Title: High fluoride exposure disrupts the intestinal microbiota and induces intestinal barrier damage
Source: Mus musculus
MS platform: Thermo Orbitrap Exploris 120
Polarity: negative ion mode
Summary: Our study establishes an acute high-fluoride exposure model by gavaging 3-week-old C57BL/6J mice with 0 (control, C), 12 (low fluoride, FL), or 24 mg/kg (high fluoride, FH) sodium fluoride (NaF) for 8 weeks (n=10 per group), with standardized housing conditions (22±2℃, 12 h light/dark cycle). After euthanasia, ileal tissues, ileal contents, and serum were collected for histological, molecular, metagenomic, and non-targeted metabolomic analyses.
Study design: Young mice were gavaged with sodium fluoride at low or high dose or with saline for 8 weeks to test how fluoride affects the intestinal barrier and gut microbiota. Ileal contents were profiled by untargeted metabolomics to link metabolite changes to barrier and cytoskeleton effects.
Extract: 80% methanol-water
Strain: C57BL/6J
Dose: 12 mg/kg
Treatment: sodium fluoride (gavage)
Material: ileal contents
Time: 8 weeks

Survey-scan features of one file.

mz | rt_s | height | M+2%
370.259 | 280 | 5.5e5 | -
937.569 | 280 | 5.1e5 | -
468.260 | 280 | 5.0e5 | -
871.578 | 280 | 4.5e5 | -
662.278 | 280 | 4.2e5 | -
100.508 | 280 | 4.1e5 | -
469.258 | 280 | 3.4e5 | -
525.216 | 281 | 2.3e6 | -
703.894 | 281 | 1.7e6 | -
353.232 | 281 | 1.6e6 | -
463.305 | 281 | 9.1e5 | -
553.301 | 281 | 8.9e5 | -
507.205 | 281 | 7.4e5 | -
553.193 | 281 | 7.1e5 | -
491.756 | 281 | 6.4e5 | -
702.886 | 281 | 6.2e5 | -
90.395 | 281 | 5.7e5 | -
605.114 | 281 | 5.2e5 | -
412.136 | 281 | 3.4e5 | -
99.926 | 281 | 3.4e5 | -
443.256 | 281 | 1.4e6 | 37
475.266 | 281 | 7.6e5 | -
555.211 | 281 | 5.8e5 | -
476.300 | 281 | 3.9e5 | -
926.541 | 281 | 3.5e5 | -
607.128 | 281 | 3.5e5 | -
492.762 | 281 | 7.0e5 | -
390.212 | 281 | 4.5e5 | -
363.194 | 281 | 4.3e5 | -
386.236 | 281 | 2.9e6 | -
411.202 | 281 | 1.8e6 | -
480.277 | 281 | 5.1e5 | -
354.236 | 281 | 3.9e5 | -
637.357 | 281 | 3.6e5 | -
498.587 | 282 | 3.9e5 | -
649.357 | 282 | 3.9e5 | -
131.035 | 282 | 3.4e5 | -
947.475 | 282 | 2.1e6 | 51
752.868 | 282 | 2.0e6 | -
607.346 | 282 | 1.2e6 | -
661.275 | 282 | 9.1e5 | -
499.243 | 282 | 8.7e5 | -
517.318 | 282 | 7.3e5 | -
351.216 | 282 | 5.9e5 | -
498.005 | 282 | 5.2e5 | -
744.871 | 282 | 4.4e5 | -
925.516 | 282 | 3.5e5 | -
289.616 | 282 | 8.0e5 | -
106.391 | 282 | 6.5e5 | -
498.569 | 282 | 5.3e5 | -
647.221 | 282 | 3.9e5 | -
101.279 | 282 | 3.5e5 | -
997.584 | 282 | 2.1e6 | 27
595.275 | 282 | 1.2e6 | -
427.142 | 282 | 6.9e5 | -
467.301 | 282 | 4.7e5 | -
974.496 | 282 | 3.4e5 | -
311.222 | 283 | 7.2e5 | -
454.315 | 283 | 6.7e5 | -
647.341 | 283 | 6.2e5 | -
305.626 | 283 | 4.9e5 | -
179.056 | 283 | 1.1e6 | -
476.246 | 283 | 9.2e5 | -
619.304 | 283 | 8.5e5 | -
567.278 | 283 | 5.0e5 | -
88.384 | 283 | 4.6e5 | -
523.235 | 283 | 4.3e5 | -
635.343 | 283 | 4.2e5 | -
841.457 | 283 | 1.1e6 | -
498.225 | 284 | 8.9e5 | -
648.214 | 284 | 5.7e5 | -
566.275 | 284 | 1.4e6 | -
646.218 | 284 | 9.6e5 | -
694.846 | 284 | 7.4e5 | -
913.387 | 284 | 5.8e5 | -
617.331 | 284 | 3.5e5 | -
234.819 | 284 | 9.8e5 | -
481.315 | 284 | 6.9e5 | -
540.334 | 284 | 6.2e5 | -
505.316 | 284 | 4.4e5 | -
831.428 | 284 | 3.7e5 | -
236.817 | 284 | 3.6e5 | -
537.270 | 284 | 3.3e5 | -
933.468 | 285 | 9.4e5 | -
535.255 | 285 | 3.8e5 | -
638.206 | 285 | 3.3e5 | -
316.632 | 285 | 1.5e6 | -
111.020 | 285 | 4.7e5 | -
410.236 | 285 | 9.1e5 | -
155.865 | 285 | 5.3e5 | -
227.128 | 285 | 4.4e5 | -
365.209 | 285 | 4.0e5 | -
429.157 | 285 | 4.0e5 | -
461.289 | 285 | 3.8e5 | -
543.299 | 286 | 1.7e6 | -
955.489 | 286 | 7.9e5 | -
637.394 | 286 | 4.6e5 | -
377.232 | 286 | 1.8e6 | -
474.253 | 286 | 5.2e5 | -
499.751 | 286 | 4.6e5 | -
453.738 | 286 | 3.8e5 | -
349.214 | 286 | 8.0e5 | -
316.778 | 286 | 8.0e5 | -
413.162 | 286 | 6.8e5 | -
595.275 | 286 | 1.6e6 | -
305.124 | 286 | 1.4e6 | -
353.232 | 286 | 1.1e6 | -
543.262 | 286 | 7.7e5 | -
377.199 | 286 | 3.5e5 | -
289.120 | 287 | 2.7e6 | -
645.327 | 287 | 1.6e6 | -
501.321 | 287 | 7.7e5 | -
486.343 | 287 | 1.0e6 | -
679.842 | 287 | 3.4e5 | -
372.184 | 287 | 6.4e5 | -
355.248 | 287 | 5.4e5 | -
653.389 | 287 | 4.5e5 | -
297.046 | 287 | 4.4e5 | -
477.304 | 287 | 3.9e5 | -
883.377 | 287 | 3.5e5 | -
563.230 | 288 | 7.8e5 | -
476.300 | 288 | 6.3e5 | -
572.289 | 288 | 4.9e5 | -
609.326 | 288 | 3.4e5 | -
413.217 | 288 | 1.7e6 | 9
554.347 | 288 | 9.6e5 | -
459.274 | 288 | 6.6e5 | -
633.328 | 288 | 3.5e5 | -
939.494 | 288 | 2.5e6 | 24
766.867 | 288 | 7.6e5 | -
621.327 | 288 | 7.3e5 | -
309.206 | 288 | 4.1e5 | -
251.092 | 288 | 3.9e5 | -
449.290 | 288 | 3.8e5 | -
345.191 | 288 | 3.7e5 | -
975.470 | 289 | 8.5e5 | 52
317.640 | 289 | 8.1e5 | -
317.133 | 289 | 4.4e5 | -
396.184 | 289 | 4.0e5 | -
534.289 | 289 | 3.7e5 | -
589.337 | 289 | 8.8e5 | -
639.410 | 289 | 4.5e5 | -
243.160 | 289 | 1.5e6 | -
518.347 | 290 | 8.2e5 | -
487.306 | 290 | 3.4e5 | -
611.379 | 290 | 6.4e5 | -
285.207 | 290 | 5.4e5 | -
478.262 | 290 | 9.5e5 | -
515.302 | 290 | 1.5e6 | -
548.283 | 290 | 3.6e5 | -
193.087 | 291 | 1.0e6 | -
517.316 | 291 | 4.1e5 | -
631.348 | 291 | 2.7e6 | 15
547.327 | 291 | 1.9e6 | 8
659.342 | 291 | 1.7e6 | -
117.928 | 291 | 2.8e6 | -
437.290 | 291 | 1.1e6 | -
482.723 | 291 | 9.8e5 | -
607.348 | 291 | 9.1e5 | -
434.202 | 291 | 8.7e5 | -
743.421 | 291 | 8.2e5 | -
489.142 | 291 | 5.1e5 | -
439.195 | 291 | 4.6e5 | -
547.781 | 291 | 4.3e5 | -
669.384 | 291 | 3.5e5 | -
552.332 | 292 | 1.2e6 | -
407.183 | 292 | 9.4e5 | 30
607.420 | 292 | 7.3e5 | -
601.246 | 292 | 5.7e5 | -
472.237 | 292 | 5.4e5 | -
376.296 | 292 | 5.1e5 | -
801.426 | 292 | 4.4e5 | -
359.189 | 292 | 3.6e5 | -
687.331 | 292 | 2.7e6 | 11
660.345 | 292 | 6.7e5 | -
323.186 | 292 | 3.4e5 | -
593.368 | 292 | 1.3e6 | -
237.113 | 292 | 9.4e5 | -
535.254 | 292 | 5.5e5 | -
255.160 | 293 | 1.7e6 | -
377.232 | 293 | 1.0e6 | -
635.343 | 293 | 5.8e5 | -
624.223 | 293 | 9.1e5 | -
343.248 | 293 | 4.5e5 | -
523.199 | 293 | 6.3e5 | -
311.186 | 294 | 1.8e6 | -
621.363 | 294 | 4.2e5 | -
115.920 | 294 | 2.3e6 | -
475.267 | 294 | 2.2e6 | -
353.232 | 294 | 1.6e6 | -
813.551 | 294 | 1.1e6 | -
223.028 | 294 | 5.5e5 | -
723.541 | 294 | 5.3e5 | -
561.215 | 294 | 5.2e5 | -
519.260 | 294 | 4.9e5 | -
909.608 | 294 | 4.7e5 | -
696.906 | 294 | 4.1e5 | -
90.619 | 295 | 2.4e6 | -
869.576 | 295 | 1.5e6 | 23
90.731 | 295 | 1.2e6 | -
